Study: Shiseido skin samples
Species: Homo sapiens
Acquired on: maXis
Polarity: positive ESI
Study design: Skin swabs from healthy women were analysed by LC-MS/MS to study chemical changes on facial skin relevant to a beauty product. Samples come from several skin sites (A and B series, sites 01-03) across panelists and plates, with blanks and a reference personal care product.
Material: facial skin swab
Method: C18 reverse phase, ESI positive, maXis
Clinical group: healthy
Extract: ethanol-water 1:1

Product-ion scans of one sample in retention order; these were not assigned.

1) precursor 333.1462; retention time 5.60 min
m/z	intensité
264.1510	41
269.1750	47
287.1873	42
292.8914	59
303.1681	38
310.9201	38
315.1288	62
316.1365	49
331.2209	38
333.1447	100

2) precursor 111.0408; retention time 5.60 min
m/z	intensité
74.9344	27
88.0254	31
90.0196	22
90.9055	6
92.9837	21
97.0305	100
99.0128	16
100.0331	20
102.0247	21
111.0438	21

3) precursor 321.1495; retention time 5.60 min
m/z	intensité
193.9483	40
202.9490	21
229.0698	21
232.9325	33
232.9560	26
241.9393	19
277.0676	21
295.1166	19
310.8306	19
321.1469	100

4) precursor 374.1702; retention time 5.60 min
m/z	intensité
162.0195	21
315.1269	49
333.1436	55
351.1498	100
352.1494	40
355.1458	17
360.8579	14
362.0370	14
372.2102	40
372.3088	32

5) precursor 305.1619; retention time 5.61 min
m/z	intensité
189.2131	6
199.0588	5
199.1677	7
204.1233	6
204.9537	8
251.9499	7
255.2860	5
285.2987	8
302.3007	5
305.1574	100

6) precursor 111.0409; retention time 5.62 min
m/z	intensité
79.0263	11
88.0254	38
91.1194	12
96.0083	42
97.0304	100
111.0385	19

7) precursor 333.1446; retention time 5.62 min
m/z	intensité
185.0863	18
194.9820	28
226.9045	21
245.0683	23
287.1963	19
295.9032	18
315.1241	34
323.1548	19
331.2045	25
333.1424	100

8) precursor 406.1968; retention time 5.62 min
m/z	intensité
111.0796	6
263.0613	7
312.2218	9
352.8697	9
354.6718	8
380.3758	9
388.1832	27
388.8939	15
389.1937	8
406.1940	100

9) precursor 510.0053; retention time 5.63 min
m/z	intensité
135.1174	28
147.1042	25
222.9211	26
257.0701	31
297.1658	29
384.9006	25
385.4503	25
395.4853	51
448.0082	31
507.4948	100

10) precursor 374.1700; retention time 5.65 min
m/z	intensité
251.1861	31
315.1334	25
320.8826	26
333.1406	36
336.8871	35
351.1488	100
352.1507	43
359.8630	25
361.6634	34
369.1627	88

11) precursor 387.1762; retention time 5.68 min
m/z	intensité
314.8391	13
315.1286	37
333.1314	11
351.1510	100
352.1524	41
369.1636	45
370.1765	15
370.8886	33
373.2521	14
387.1742	27

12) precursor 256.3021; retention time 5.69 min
m/z	intensité
133.0653	3
133.0870	2
181.1626	1
198.9357	1
211.1722	2
227.0555	2
230.1021	2
236.9496	1
237.9395	2
256.3003	100

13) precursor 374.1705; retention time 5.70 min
m/z	intensité
315.1331	11
333.1468	22
351.1497	100
353.1822	12
355.1475	11
356.1414	21
360.1592	22
366.7738	12
369.1639	63
372.1619	11

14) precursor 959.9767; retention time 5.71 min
m/z	intensité
289.1537	12
538.7485	11
639.8515	9
649.2142	11
706.0200	9
721.1700	11
750.5668	18
844.8959	15
868.7766	16
959.9630	100

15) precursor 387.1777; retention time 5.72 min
m/z	intensité
135.1135	19
188.0698	16
280.1716	18
303.8343	18
315.1382	19
351.1487	100
369.1603	82
370.1628	30
385.2643	17
385.3370	19

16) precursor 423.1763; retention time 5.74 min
m/z	intensité
277.0009	7
320.2924	8
351.1306	10
369.1483	10
387.1502	6
388.1561	6
405.1610	56
406.1687	8
421.2781	5
423.1721	100

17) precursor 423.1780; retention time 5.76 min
m/z	intensité
185.1100	5
222.9779	5
227.9749	4
242.0159	4
351.1334	14
369.1457	9
387.1530	11
405.1606	100
406.1631	14
407.1639	7

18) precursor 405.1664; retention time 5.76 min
m/z	intensité
241.9453	8
277.0079	7
295.0183	8
351.1212	8
368.8699	7
369.1373	10
387.1483	17
388.1553	10
393.1935	9
405.1622	100

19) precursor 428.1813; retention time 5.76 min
m/z	intensité
222.9755	27
369.1401	20
405.1602	100
406.1696	18
407.9976	22
418.0068	16
423.1730	87
424.1714	18
425.1768	16
428.1771	55

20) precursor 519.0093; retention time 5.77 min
m/z	intensité
195.0778	38
222.9709	40
320.9260	47
432.5030	58
433.9400	41
480.5079	41
498.4871	100
507.5287	43
516.4952	54
517.4553	39

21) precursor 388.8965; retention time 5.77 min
m/z	intensité
102.0535	35
278.1251	40
301.8636	36
314.3358	36
314.8650	49
331.3607	53
332.8571	67
378.0133	47
386.8799	68
388.8932	100

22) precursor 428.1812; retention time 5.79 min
m/z	intensité
240.9838	14
277.0091	16
351.1263	25
369.1476	19
405.1600	72
406.1629	28
407.1629	20
418.0072	15
423.1737	100
428.1784	68

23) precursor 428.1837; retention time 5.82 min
m/z	intensité
222.9766	18
328.1769	23
332.3797	18
340.1813	20
351.1327	46
369.1410	37
405.1628	100
423.1722	76
424.1796	28
428.1783	76

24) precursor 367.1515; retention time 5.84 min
m/z	intensité
171.1142	60
211.9586	54
223.1324	63
225.1496	82
243.1612	85
287.1910	91
289.2241	43
305.1995	100
354.0603	69
360.9554	48

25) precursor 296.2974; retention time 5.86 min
m/z	intensité
216.1150	8
231.0644	9
237.1464	8
268.9540	11
291.1517	16
294.0079	8
296.2999	100

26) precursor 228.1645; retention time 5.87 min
m/z	intensité
98.9748	38
117.9926	30
158.0146	46
168.9316	37
204.0162	48
217.1213	41
222.0236	100

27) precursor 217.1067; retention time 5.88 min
m/z	intensité
105.0356	11
123.1148	5
140.0019	8
158.0103	16
193.0010	8
217.1037	100

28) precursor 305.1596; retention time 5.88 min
m/z	intensité
125.0627	5
226.1381	14
229.0748	4
247.0878	3
266.9468	4
302.6981	2
305.1581	100

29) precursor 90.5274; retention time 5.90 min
m/z	intensité
81.5201	100
88.4746	51

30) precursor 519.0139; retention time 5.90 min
m/z	intensité
249.1855	13
334.8343	13
426.7712	11
451.4888	12
459.2457	19
460.2581	15
460.3277	11
498.4889	17
507.4977	56
517.3285	100

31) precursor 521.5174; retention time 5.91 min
m/z	intensité
135.0879	34
257.0081	32
322.8909	44
349.8907	41
385.1480	31
480.6591	54
507.4950	50
518.3341	100
519.3179	35
519.3560	44

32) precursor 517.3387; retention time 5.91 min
m/z	intensité
104.1070	26
323.1866	11
341.3984	11
459.2425	28
460.2526	16
462.7787	13
498.4911	12
507.5038	19
508.0010	23
517.3340	100

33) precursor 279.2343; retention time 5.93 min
m/z	intensité
95.0875	56
109.1009	89
123.1158	100
137.1311	64
151.1507	98
199.1638	57
200.9269	51
209.1451	52
224.1720	49
251.9086	82

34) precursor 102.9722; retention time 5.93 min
m/z	intensité
84.9612	100
88.0225	50
97.0283	41
102.9720	41

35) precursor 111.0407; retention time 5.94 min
m/z	intensité
79.0185	100
87.0047	23
88.0248	46
91.0286	20
92.9415	20
97.0272	29
99.9273	8

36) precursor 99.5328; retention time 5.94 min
m/z	intensité
79.0200	54
87.0039	10
88.0221	54
97.0044	7
97.0304	100

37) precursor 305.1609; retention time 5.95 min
m/z	intensité
109.1027	100
186.9414	69
198.1821	53
247.0827	45
259.1143	43
263.0791	52
276.1472	55
286.2872	60
296.8824	83
303.1787	55

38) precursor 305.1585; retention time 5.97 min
m/z	intensité
216.8822	20
229.0828	16
252.9108	11
263.1093	14
270.9223	15
280.1534	11
289.2165	10
295.0402	14
298.1442	12
305.1573	100

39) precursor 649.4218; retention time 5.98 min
m/z	intensité
133.0827	6
390.3578	5
434.0735	6
449.2406	5
483.8344	5
639.0394	5
647.3653	7
647.4064	5
647.7543	5
649.4142	100

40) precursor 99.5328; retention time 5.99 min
m/z	intensité
79.0165	27
79.0318	25
87.0039	27
87.0606	3
88.0238	100
91.0294	19
97.0313	53

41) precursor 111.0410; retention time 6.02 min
m/z	intensité
74.9856	31
79.0172	25
88.0242	100
97.0312	36
100.0334	35

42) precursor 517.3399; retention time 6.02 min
m/z	intensité
326.1678	37
327.8936	36
373.2487	41
431.3333	43
479.4987	50
498.4901	40
506.7796	39
507.5061	100
509.9931	41
515.3103	39

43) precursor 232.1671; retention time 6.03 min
m/z	intensité
143.0605	30
180.1155	34
190.0971	22
194.9050	35
227.9593	34
232.1652	100

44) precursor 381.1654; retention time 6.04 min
m/z	intensité
243.1618	11
259.1615	8
261.1757	18
279.1813	11
301.2061	53
319.2164	30
320.2130	8
322.3151	9
363.1454	13
381.1615	100

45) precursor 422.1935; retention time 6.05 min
m/z	intensité
261.1826	11
301.2051	32
322.3116	100
363.1519	16
381.1651	36
382.1706	14
386.8817	11
399.1732	69
399.2255	11
417.1801	11

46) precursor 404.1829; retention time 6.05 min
m/z	intensité
241.1536	11
283.2617	100
284.2649	21
285.2755	9
301.2026	22
319.2178	11
381.1610	39
399.1733	74
400.1752	17
402.3626	87

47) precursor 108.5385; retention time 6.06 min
m/z	intensité
79.5205	34
87.0039	22
90.5280	20
98.0273	24
98.5113	67
99.5288	100

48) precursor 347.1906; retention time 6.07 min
m/z	intensité
93.0638	13
136.9462	15
244.8606	14
267.2288	100
267.9688	14
268.2351	32
295.0471	14
300.8646	16
311.1880	13
329.2005	24

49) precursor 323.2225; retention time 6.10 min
m/z	intensité
159.9900	37
181.0436	44
236.9062	44
261.1246	37
277.0934	100
295.1697	36
301.1094	39
304.1980	38
312.1667	80
312.6843	52

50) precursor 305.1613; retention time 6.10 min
m/z	intensité
84.9595	9
158.9910	8
215.8931	4
235.1319	8
236.8705	11
281.1060	11
294.1650	9
303.1365	19
305.1585	100

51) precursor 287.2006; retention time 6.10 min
m/z	intensité
76.0375	18
96.9002	12
176.8867	20
211.1868	19
225.2268	5
237.1118	14
259.9271	27
287.1980	100

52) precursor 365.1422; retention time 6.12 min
m/z	intensité
229.1591	76
243.8611	72
274.1385	79
285.9901	65
300.9192	88
327.8771	100
337.0413	68
346.0310	81
349.1769	87
356.8783	76

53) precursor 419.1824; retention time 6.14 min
m/z	intensité
240.9840	3
277.0068	7
340.6868	4
341.2651	5
365.1470	8
383.1555	13
394.3883	4
399.1711	3
401.1664	14
419.1775	100

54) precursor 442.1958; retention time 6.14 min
m/z	intensité
222.9792	22
365.1475	20
401.1735	31
406.0508	21
419.1808	100
420.1855	19
422.1811	32
437.1859	79
438.1911	23
442.1905	45

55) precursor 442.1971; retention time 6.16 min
m/z	intensité
383.1623	19
387.2083	17
397.0010	20
401.1696	24
419.1803	77
420.1851	31
421.1775	17
437.1889	100
438.1959	20
442.1964	57

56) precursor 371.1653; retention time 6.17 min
m/z	intensité
123.0786	10
136.9263	14
156.9346	11
196.9472	10
208.9636	11
269.9221	15
312.8647	13
329.8929	10
369.1604	14
371.1605	100

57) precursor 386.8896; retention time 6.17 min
m/z	intensité
97.1023	81
271.1289	97
271.9562	74
316.8409	75
333.1490	88
350.8674	83
368.9033	80
369.1579	88
371.1606	100
372.1741	84

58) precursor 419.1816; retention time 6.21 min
m/z	intensité
222.9726	13
242.9849	11
264.8880	13
277.0110	12
351.2524	12
365.1461	49
387.8550	11
401.1656	44
402.1643	17
419.1791	100

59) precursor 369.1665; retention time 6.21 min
m/z	intensité
93.0718	26
190.9515	22
208.9583	17
235.0604	18
263.0744	19
270.9199	22
280.8368	17
283.2657	100
333.1353	20
354.1834	18

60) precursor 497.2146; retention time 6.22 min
m/z	intensité
210.9651	18
272.9616	26
275.1186	26
290.9694	31
293.1285	63
323.0879	21
324.0899	13
437.8407	15
476.2837	16
497.2104	100

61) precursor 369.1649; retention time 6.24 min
m/z	intensité
157.9268	33
172.9409	27
229.0903	31
268.2688	55
283.2629	100
289.2042	29
330.2121	33
333.1376	24
348.0354	26
369.1661	45

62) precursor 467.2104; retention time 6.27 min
m/z	intensité
180.9569	10
198.9630	25
242.9567	20
311.0883	12
323.3803	9
353.7022	10
355.0776	19
428.8410	19
429.3497	10
467.2064	100

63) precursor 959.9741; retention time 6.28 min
m/z	intensité
228.0914	68
449.8351	69
505.0625	66
527.3103	57
735.1195	100
781.6689	73
785.7126	73
912.0751	84
924.3796	71
945.0585	66

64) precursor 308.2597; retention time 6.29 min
m/z	intensité
238.1359	20
242.9313	21
246.8992	16
254.9002	17
263.0863	13
287.0315	17
291.2337	9
291.9003	10
306.1606	22
308.2612	100

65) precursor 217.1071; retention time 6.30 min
m/z	intensité
180.9408	7
186.9379	14
192.9749	9
198.9622	9
209.0932	5
217.1056	100

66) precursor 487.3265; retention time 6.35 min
m/z	intensité
245.1848	16
262.9191	18
269.2534	23
322.8383	17
383.1727	17
410.9843	17
441.1805	17
460.3625	15
485.3425	19
487.3231	100

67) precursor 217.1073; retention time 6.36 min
m/z	intensité
81.9147	2
155.9211	8
156.9625	11
195.1076	10
217.1052	100

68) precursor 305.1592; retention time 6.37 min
m/z	intensité
199.1598	8
242.9798	6
245.2923	7
263.9134	5
270.1367	8
276.9018	3
282.9499	4
285.2779	5
303.1972	7
305.1590	100

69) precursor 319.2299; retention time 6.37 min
m/z	intensité
203.9105	49
212.9212	62
226.8922	49
230.9321	100
241.9399	53
245.9022	47
246.8654	50
251.9089	48
256.0392	44
276.9224	47

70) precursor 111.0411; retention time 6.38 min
m/z	intensité
88.0288	60
91.0277	100
97.0282	81

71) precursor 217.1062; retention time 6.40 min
m/z	intensité
97.0926	11
130.9977	8
163.0088	7
217.1061	100

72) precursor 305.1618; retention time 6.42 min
m/z	intensité
111.1163	44
125.1495	49
248.1125	80
267.9172	77
275.1332	62
276.1573	47
285.2496	42
287.0843	46
303.1196	100

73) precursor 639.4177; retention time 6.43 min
m/z	intensité
184.0765	98
359.8770	95
366.2104	84
447.5268	80
469.8122	100
515.2950	87
532.1219	90
534.4790	81
615.3639	82
637.3636	86

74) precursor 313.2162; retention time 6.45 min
m/z	intensité
104.0743	8
211.1491	16
251.0775	9
258.9150	8
263.0721	8
275.9154	14
285.1349	11
293.1821	7
301.8990	8
313.2133	100

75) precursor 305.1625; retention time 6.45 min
m/z	intensité
136.9275	45
137.1057	33
211.2056	46
217.8882	91
229.1611	100
241.1190	15
245.8735	84
247.9620	16
264.9043	73

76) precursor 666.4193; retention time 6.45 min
m/z	intensité
166.0894	24
184.0745	100
185.0747	22
323.3001	19
489.4595	18
512.3388	18
520.8853	24
553.6807	21
663.4673	48
666.4265	75

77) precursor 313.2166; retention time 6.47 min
m/z	intensité
157.0278	15
214.9270	12
230.9348	11
234.9324	17
253.1718	19
261.0158	17
272.0886	11
282.1774	12
293.1789	14
313.2168	100

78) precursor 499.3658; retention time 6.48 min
m/z	intensité
89.0558	14
121.0691	12
133.0857	18
144.0809	12
177.1270	16
295.3625	17
497.3025	18
497.3449	21
497.8223	39
499.3633	100

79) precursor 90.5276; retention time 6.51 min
m/z	intensité
79.0170	100
88.5295	55

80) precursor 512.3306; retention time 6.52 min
m/z	intensité
89.0590	7
133.0892	7
327.2076	8
484.4629	5
487.8065	6
501.3322	6
507.5036	11
509.3149	9
509.8439	8
512.3236	100

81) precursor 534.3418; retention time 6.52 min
m/z	intensité
144.0743	21
225.8541	20
250.8646	16
257.1327	16
271.9225	50
428.2705	23
464.7514	17
531.3915	100
532.3895	32
534.3383	38

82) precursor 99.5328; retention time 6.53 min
m/z	intensité
80.9917	56
88.0235	93
91.0224	100

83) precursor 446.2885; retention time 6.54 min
m/z	intensité
113.0771	6
262.9076	6
263.9269	7
294.1416	6
353.2168	6
435.2925	7
443.3432	7
443.7880	24
444.2863	5
446.2851	100

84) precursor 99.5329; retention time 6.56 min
m/z	intensité
88.0242	43
88.1005	30
89.0216	32
97.0278	100

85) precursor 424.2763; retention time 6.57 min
m/z	intensité
99.0811	15
277.1082	14
293.1442	15
312.1555	14
322.3084	14
359.8645	14
369.3701	15
374.9968	16
416.2009	15
424.2709	100

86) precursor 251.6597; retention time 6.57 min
m/z	intensité
98.9750	100
127.0402	49
153.0196	68
171.0020	50
222.1333	52
227.9682	51
234.9401	93
237.0289	56
240.1443	56
249.1599	69

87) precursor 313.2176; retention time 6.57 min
m/z	intensité
149.0584	2
231.9330	4
253.1068	2
266.9477	3
271.7105	2
300.8983	3
311.1967	3
311.3452	4
311.6966	3
313.2135	100

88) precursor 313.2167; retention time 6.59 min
m/z	intensité
127.1178	7
163.0676	8
251.9112	7
254.1623	9
281.9048	7
289.2027	9
299.8975	8
311.1944	42
311.6969	44
313.2133	100

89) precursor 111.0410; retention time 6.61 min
m/z	intensité
79.0200	23
88.0251	24
97.0291	100
99.0154	23
100.0351	21

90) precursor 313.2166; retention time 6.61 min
m/z	intensité
189.0414	5
190.0493	4
233.0751	5
237.0500	3
277.0932	4
289.1853	4
306.2047	3
311.1986	36
311.7000	11
313.2138	100

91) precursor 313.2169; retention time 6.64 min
m/z	intensité
151.1175	3
233.0782	4
243.0614	3
249.9056	4
263.0719	5
275.1280	3
278.9302	4
311.1934	10
311.3460	4
313.2137	100

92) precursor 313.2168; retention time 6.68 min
m/z	intensité
149.0620	27
203.1269	26
248.8732	26
255.8745	18
275.9669	25
282.9102	20
294.9187	19
311.1106	19
311.2576	41
313.2144	100

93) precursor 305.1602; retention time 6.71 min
m/z	intensité
181.1229	8
211.1339	1
212.2422	3
213.8834	7
252.0190	7
265.0681	5
276.2184	1
289.2180	4
305.1583	100

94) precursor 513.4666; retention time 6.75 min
m/z	intensité
133.0873	7
391.3716	11
392.3552	5
405.8980	5
424.3831	13
429.2304	5
481.4342	52
482.4497	19
495.4630	5
513.4619	100

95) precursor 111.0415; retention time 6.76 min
m/z	intensité
80.0136	57
88.0221	100
97.0268	57

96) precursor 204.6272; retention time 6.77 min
m/z	intensité
98.9733	23
130.9993	83
149.0138	48
149.0470	23
167.0261	100
168.0233	30
169.1617	25
171.0191	34
193.1192	77
202.1237	61

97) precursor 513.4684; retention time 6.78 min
m/z	intensité
97.0718	5
350.8708	5
390.3780	5
392.3568	16
393.3591	7
419.3681	6
424.3795	19
481.4362	51
482.4344	11
513.4620	100

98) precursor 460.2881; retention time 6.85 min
m/z	intensité
181.0638	36
249.1662	33
296.1954	35
333.1505	33
352.9067	44
357.6660	33
396.4874	58
402.0016	43
457.7934	33
460.2832	100

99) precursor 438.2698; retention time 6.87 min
m/z	intensité
239.1482	39
312.6855	44
328.3196	40
341.9337	40
350.9103	44
359.2485	69
360.2492	41
417.2538	41
420.8399	71
438.2700	100

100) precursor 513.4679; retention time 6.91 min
m/z	intensité
186.1206	2
391.3667	5
392.3523	7
424.3807	11
425.3838	2
481.4353	47
482.4399	14
483.4429	2
495.4428	2
513.4630	100
